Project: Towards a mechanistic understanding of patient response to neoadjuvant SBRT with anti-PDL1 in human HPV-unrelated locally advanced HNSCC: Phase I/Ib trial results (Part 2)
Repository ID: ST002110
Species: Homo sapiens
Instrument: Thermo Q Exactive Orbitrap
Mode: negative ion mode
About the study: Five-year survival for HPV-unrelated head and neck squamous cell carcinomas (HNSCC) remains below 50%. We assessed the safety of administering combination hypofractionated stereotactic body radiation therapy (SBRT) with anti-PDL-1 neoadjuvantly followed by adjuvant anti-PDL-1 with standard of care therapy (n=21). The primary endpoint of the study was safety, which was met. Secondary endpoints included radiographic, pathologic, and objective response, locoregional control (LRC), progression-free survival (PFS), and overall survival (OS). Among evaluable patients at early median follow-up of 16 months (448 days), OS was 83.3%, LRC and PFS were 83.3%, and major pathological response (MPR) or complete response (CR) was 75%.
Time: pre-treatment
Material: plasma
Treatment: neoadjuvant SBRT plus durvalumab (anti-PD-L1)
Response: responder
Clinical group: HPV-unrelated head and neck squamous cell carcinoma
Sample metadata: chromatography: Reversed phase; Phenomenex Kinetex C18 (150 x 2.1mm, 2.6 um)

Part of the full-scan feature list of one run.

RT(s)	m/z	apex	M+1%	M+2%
105	190.948	1.8e5	-	-
105	213.113	1.8e5	-	-
105	128.991	1.4e5	-	-
105	179.081	1.4e5	-	-
105	245.130	1.3e5	-	-
105	225.113	1.1e5	-	-
105	145.086	1.0e5	-	-
105	541.265	9.9e4	-	-
105	227.129	9.5e4	-	-
105	155.070	9.3e4	-	-
105	311.666	8.9e4	-	-
105	197.081	8.7e4	-	-
105	72.008	8.4e4	-	-
105	367.098	8.0e4	-	-
105	238.078	7.5e4	-	-
105	225.076	7.2e4	-	-
105	287.150	7.0e4	-	-
105	153.091	6.8e4	-	-
105	360.239	6.7e4	-	-
105	153.018	6.6e4	-	-
105	258.171	6.3e4	-	-
105	227.091	5.1e4	-	-
105	223.097	5.0e4	-	-
105	171.138	4.9e4	-	-
105	433.207	4.8e4	-	-
105	193.050	4.7e4	-	-
105	297.134	4.7e4	-	-
105	171.047	4.6e4	-	-
105	329.161	4.6e4	-	-
105	269.139	4.5e4	-	-
105	283.119	4.5e4	-	-
105	271.119	4.3e4	-	-
105	151.039	4.2e4	-	-
105	118.926	4.1e4	-	-
105	166.061	3.6e4	-	-
105	315.145	3.5e4	-	-
105	94.028	2.8e4	-	-
105	122.023	2.8e4	-	-
105	237.113	2.7e4	-	-
105	80.024	2.7e4	-	-
105	177.077	2.4e4	-	-
105	110.043	2.3e4	-	-
105	202.073	2.3e4	-	-
105	301.166	2.3e4	-	-
105	192.928	1.8e4	-	-
105	361.223	1.1e5	-	-
105	143.107	7.9e4	-	-
105	279.614	6.8e4	-	-
105	385.170	5.7e4	-	-
105	113.023	3.7e4	-	-
105	181.086	3.2e4	-	-
105	99.044	2.3e4	-	-
105	134.071	2.2e4	-	-
105	138.018	1.6e4	-	-
105	158.118	1.7e5	-	-
105	79.955	1.6e5	-	-
105	117.927	1.5e5	-	-
105	157.122	1.5e5	-	-
105	141.016	6.1e4	-	-
105	149.060	5.7e4	-	-
105	168.102	4.6e4	-	-
105	151.050	4.1e4	-	-
105	343.995	3.4e4	-	-
105	160.953	3.2e4	-	-
105	583.254	3.1e4	-	-
105	113.988	2.8e4	-	-
105	144.044	2.8e4	-	-
105	156.066	2.6e4	-	-
105	525.270	2.6e4	-	-
105	155.107	2.4e4	-	-
105	283.264	2.4e4	-	-
105	162.019	1.8e4	-	-
106	115.075	2.0e5	-	-
106	164.926	1.9e5	-	-
106	806.033	1.6e5	139	-
106	192.082	1.1e5	-	-
106	99.007	2.8e4	-	-
106	217.002	1.6e5	-	-
106	130.065	6.6e4	-	-
106	148.039	5.8e4	-	-
106	383.153	4.8e4	-	-
106	192.964	3.4e4	-	-
106	204.943	2.5e4	-	-
106	271.155	7.4e4	-	-
106	315.076	7.3e4	-	-
106	331.176	7.2e4	-	-
106	429.069	6.8e4	-	-
106	353.161	5.8e4	-	-
106	567.316	3.3e4	-	-
106	119.060	2.2e4	-	-
107	375.097	1.9e5	17	-
107	275.131	1.4e5	-	-
107	145.050	1.4e5	-	-
107	101.059	1.4e5	-	-
107	413.200	1.2e5	-	-
107	231.415	1.1e5	-	-
107	334.047	8.4e4	-	-
107	103.074	8.4e4	-	-
107	196.842	7.9e4	-	-
107	277.129	7.1e4	-	-
107	345.104	7.0e4	-	-
107	537.178	6.7e4	-	-
107	717.355	5.4e4	-	-
107	325.166	5.3e4	-	-
107	91.002	4.1e4	-	-
107	139.075	4.0e4	-	-
107	135.055	3.1e4	-	-
107	92.973	2.4e4	-	-
107	89.013	1.6e4	-	-
107	549.186	1.3e5	-	-
107	230.830	1.1e5	-	-
107	213.022	9.4e4	-	-
107	313.127	8.6e4	-	-
107	350.023	7.5e4	-	-
107	193.089	6.5e4	-	-
107	501.210	5.1e4	-	-
107	239.128	4.3e4	-	-
107	409.189	3.6e4	-	-
107	333.048	2.8e4	-	-
107	160.938	2.8e4	-	-
108	100.932	1.7e5	-	-
108	86.023	1.6e5	-	-
108	363.942	1.6e5	-	-
108	443.155	1.0e5	-	-
108	353.032	7.4e4	-	-
108	321.147	7.1e4	-	-
108	351.052	6.4e4	-	-
108	190.928	5.0e4	-	-
108	93.000	4.1e4	-	-
108	162.838	3.9e4	-	-
108	258.171	3.9e4	-	-
108	417.212	3.6e4	-	-
108	163.839	3.4e4	-	-
108	165.836	2.7e4	-	-
108	101.932	2.0e4	-	-
108	164.926	1.3e5	-	-
108	363.061	1.2e5	-	-
108	144.922	1.1e5	-	-
108	172.993	1.1e5	-	-
108	300.044	7.8e4	-	-
108	175.079	7.8e4	-	-
108	300.100	7.7e4	-	-
108	183.102	7.5e4	-	-
108	301.096	5.9e4	-	-
108	99.924	5.4e4	-	-
108	141.091	5.3e4	-	-
108	209.085	4.7e4	-	-
108	302.073	3.8e4	-	-
108	304.914	3.3e4	-	-
108	130.982	2.5e4	-	-
108	265.093	2.5e4	-	-
108	193.086	2.3e4	-	-
108	99.044	1.8e4	-	-
108	345.050	1.6e5	15	-
108	301.041	6.1e4	-	-
108	225.113	5.7e4	-	-
108	223.096	5.6e4	-	-
108	177.128	5.6e4	-	-
108	377.022	5.4e4	-	-
108	276.054	5.3e4	-	-
108	166.923	4.3e4	-	-
108	133.065	3.5e4	-	-
108	261.025	2.9e4	-	-
108	307.052	2.8e4	-	-
108	342.000	2.6e4	-	-
108	217.144	2.0e4	-	-
108	174.991	1.6e4	-	-
109	297.134	2.9e4	-	-
109	222.120	2.4e4	-	-
109	136.039	1.4e4	-	-
109	397.205	1.8e5	-	-
109	443.123	1.6e5	20	-
109	185.081	1.0e5	-	-
109	279.015	9.1e4	-	-
109	365.939	8.2e4	-	-
109	307.140	7.6e4	-	-
109	155.865	6.4e4	-	-
109	459.096	4.3e4	-	-
109	317.197	3.4e4	-	-
109	215.011	3.4e4	-	-
109	76.968	2.9e4	-	-
109	347.162	2.4e4	-	-
109	621.238	2.3e4	-	-
109	248.973	2.2e4	-	-
109	351.122	2.2e4	-	-
109	325.166	1.9e4	-	-
109	155.001	1.7e4	-	-
109	199.170	1.5e4	-	-
109	221.067	1.5e5	-	-
109	498.289	1.5e5	29	-
109	195.810	1.5e5	-	-
109	399.919	1.4e5	-	-
109	401.916	1.3e5	-	-
109	227.129	1.1e5	12	-
109	149.060	1.1e5	-	-
109	183.138	1.1e5	-	-
109	146.024	1.0e5	-	-
109	153.867	9.7e4	-	-
109	199.804	8.9e4	-	-
109	237.098	7.7e4	-	-
